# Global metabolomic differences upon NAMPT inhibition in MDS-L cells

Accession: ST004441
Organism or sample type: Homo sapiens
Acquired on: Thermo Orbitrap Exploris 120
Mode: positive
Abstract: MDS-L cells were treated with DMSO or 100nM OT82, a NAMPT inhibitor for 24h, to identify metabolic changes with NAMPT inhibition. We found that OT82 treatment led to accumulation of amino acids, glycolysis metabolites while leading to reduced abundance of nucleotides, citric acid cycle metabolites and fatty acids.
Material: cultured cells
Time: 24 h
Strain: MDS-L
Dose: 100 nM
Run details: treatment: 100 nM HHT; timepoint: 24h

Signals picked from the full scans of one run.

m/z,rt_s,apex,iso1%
456.168,34,8.6e4,-
248.090,34,7.3e4,-
89.011,34,7.3e4,-
100.932,34,7.0e4,-
100.513,34,6.4e4,-
160.964,34,6.2e4,-
155.991,34,6.2e4,-
336.803,34,5.1e4,-
277.860,34,5.0e4,-
264.381,34,4.7e4,-
363.790,34,4.7e4,-
109.524,34,4.5e4,-
274.901,34,4.5e4,-
290.887,34,4.3e4,-
108.015,34,4.3e4,-
318.792,34,4.3e4,-
72.937,34,4.1e4,-
132.978,34,4.0e4,-
194.762,34,4.0e4,-
179.991,34,3.9e4,-
298.082,34,3.8e4,-
204.088,34,3.6e4,-
151.937,34,3.5e4,-
138.980,34,3.3e4,-
250.086,34,2.9e4,-
229.099,35,4.4e5,22
255.939,35,2.8e5,17
343.145,35,1.8e5,23
119.029,35,1.5e5,-
100.025,35,1.3e5,-
117.530,35,1.3e5,-
273.950,35,1.2e5,-
77.001,35,1.1e5,-
160.970,35,1.0e5,-
101.020,35,9.2e4,-
102.509,35,8.2e4,-
96.961,35,8.0e4,-
173.985,35,6.6e4,-
87.506,35,6.3e4,-
125.038,35,5.1e4,-
